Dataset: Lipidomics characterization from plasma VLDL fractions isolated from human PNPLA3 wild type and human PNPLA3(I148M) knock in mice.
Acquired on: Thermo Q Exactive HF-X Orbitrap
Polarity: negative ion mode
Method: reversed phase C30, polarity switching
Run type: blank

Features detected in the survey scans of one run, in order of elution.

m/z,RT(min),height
556.871,20.82,2.0e5
342.053,20.82,1.4e5
250.981,20.82,1.0e5
577.557,20.83,2.9e5
440.419,20.83,1.6e5
427.156,20.83,1.2e5
1966.933,20.84,1.3e5
317.232,20.86,1.2e5
638.620,20.87,2.8e5
239.129,20.87,1.9e5
280.967,20.87,1.5e5
860.891,20.87,1.4e5
727.648,20.87,1.2e5
346.997,20.87,1.2e5
586.903,20.87,1.1e5
471.943,20.87,1.1e5
278.111,20.87,1.0e5
216.118,20.89,1.8e5
734.689,20.89,1.2e5
282.943,20.89,1.1e5
757.648,20.90,1.4e5
467.949,20.90,1.1e5
848.854,20.92,1.3e5
498.424,20.92,1.2e5
574.820,20.92,1.1e5
484.955,20.93,2.6e5
249.118,20.93,1.6e5
852.849,20.93,1.5e5
710.647,20.93,1.5e5
457.167,20.93,1.4e5
554.485,20.93,1.4e5
572.824,20.93,1.0e5
290.119,20.95,2.1e5
264.934,20.95,2.1e5
849.828,20.95,1.3e5
301.527,20.95,1.3e5
200.919,20.95,1.2e5
566.893,20.95,1.1e5
892.879,20.96,1.9e5
526.455,20.96,1.9e5
824.817,20.96,1.8e5
697.524,20.96,1.6e5
486.952,20.96,1.6e5
1029.874,20.96,1.6e5
888.923,20.96,1.5e5
294.179,20.96,1.5e5
228.905,20.96,1.4e5
400.109,20.96,1.2e5
399.960,20.97,1.5e5
384.948,20.97,1.5e5
542.855,20.97,1.5e5
639.624,20.99,1.8e5
344.091,20.99,1.4e5
530.934,20.99,1.1e5
218.078,21.00,1.3e5
787.830,21.00,1.3e5
539.529,21.00,1.2e5
342.054,21.02,1.5e5
213.099,21.02,1.2e5
670.632,21.02,1.2e5
809.787,21.03,1.9e5
229.050,21.03,1.6e5
761.607,21.03,1.4e5
695.690,21.03,1.4e5
483.406,21.03,1.1e5
717.716,21.03,1.0e5
569.541,21.05,1.6e5
1099.976,21.05,1.3e5
681.611,21.05,1.2e5
610.567,21.06,2.7e5
638.598,21.06,1.8e5
249.220,21.06,1.7e5
315.082,21.06,1.4e5
212.911,21.06,1.4e5
371.169,21.06,1.2e5
249.213,21.08,2.4e5
369.103,21.08,2.2e5
504.877,21.08,2.0e5
935.938,21.08,1.5e5
273.121,21.08,1.4e5
763.606,21.08,1.3e5
656.948,21.08,1.2e5
249.150,21.09,1.5e5
1633.946,21.09,1.2e5
248.828,21.10,1.6e5
695.625,21.10,1.4e5
472.911,21.10,1.3e5
734.688,21.10,1.2e5
286.027,21.10,1.1e5
212.988,21.10,1.1e5
1011.872,21.12,2.1e5
246.977,21.12,1.9e5
798.607,21.12,1.8e5
715.613,21.12,1.5e5
314.109,21.12,1.4e5
572.822,21.12,1.3e5
590.832,21.12,1.0e5
794.952,21.13,1.8e5
294.179,21.13,1.6e5
584.841,21.15,1.7e5
470.913,21.15,1.5e5
456.898,21.16,2.0e5
731.766,21.16,1.7e5
401.326,21.16,1.7e5
372.127,21.16,1.2e5
202.918,21.16,9.4e4
554.485,21.18,1.4e5
1767.956,21.19,2.1e5
824.817,21.19,1.9e5
344.091,21.19,1.4e5
522.911,21.21,2.1e5
711.687,21.21,1.5e5
300.976,21.21,1.4e5
221.999,21.21,1.3e5
1012.876,21.21,1.3e5
1041.912,21.21,1.1e5
605.589,21.22,2.9e5
655.615,21.22,1.6e5
727.650,21.22,1.3e5
963.970,21.23,2.1e5
460.892,21.23,1.8e5
426.985,21.23,1.6e5
218.078,21.23,1.6e5
664.590,21.23,1.1e5
1667.961,21.25,1.8e5
709.702,21.25,1.5e5
809.788,21.26,1.4e5
805.803,21.26,9.1e4
292.090,21.28,1.8e5
710.647,21.28,1.8e5
386.130,21.28,1.6e5
697.524,21.28,1.5e5
250.981,21.28,1.2e5
694.683,21.29,2.3e5
301.115,21.29,1.9e5
526.494,21.29,1.5e5
284.943,21.29,1.5e5
317.097,21.29,1.3e5
581.579,21.31,2.4e5
675.704,21.31,1.9e5
249.023,21.31,1.8e5
951.932,21.31,1.2e5
490.859,21.32,2.4e5
498.424,21.32,1.2e5
793.630,21.34,1.6e5
698.663,21.34,1.6e5
703.699,21.34,1.2e5
683.653,21.35,1.8e5
504.877,21.35,1.2e5
283.020,21.35,1.2e5
384.083,21.36,1.9e5
693.707,21.36,1.5e5
202.918,21.36,1.4e5
595.595,21.38,2.6e5
821.797,21.38,2.2e5
798.608,21.38,2.0e5
249.150,21.38,1.9e5
280.967,21.38,1.8e5
947.938,21.38,1.7e5
748.685,21.38,1.6e5
635.555,21.38,1.6e5
229.051,21.38,1.6e5
285.967,21.38,1.4e5
315.082,21.38,1.4e5
733.685,21.39,2.5e5
249.173,21.39,1.5e5
748.620,21.39,1.2e5
458.895,21.41,2.4e5
916.955,21.41,1.7e5
257.126,21.41,1.5e5
344.091,21.41,1.4e5
264.934,21.41,1.4e5
224.846,21.42,2.6e5
241.095,21.42,1.7e5
572.823,21.42,1.5e5
809.787,21.42,1.4e5
486.952,21.44,1.8e5
731.766,21.44,1.5e5
278.111,21.44,1.4e5
679.629,21.44,1.4e5
707.723,21.44,1.3e5
548.884,21.44,1.3e5
554.485,21.44,1.2e5
244.107,21.44,9.6e4
633.620,21.45,2.4e5
1467.974,21.45,1.8e5
494.853,21.45,1.7e5
1042.916,21.45,1.2e5
734.688,21.47,2.1e5
248.829,21.47,1.6e5
689.719,21.47,1.6e5
803.743,21.47,1.5e5
1200.023,21.47,1.5e5
569.541,21.47,1.5e5
675.669,21.47,1.4e5
703.700,21.47,9.8e4
715.615,21.48,1.8e5
542.856,21.48,1.8e5
498.424,21.48,1.7e5
522.911,21.48,1.5e5
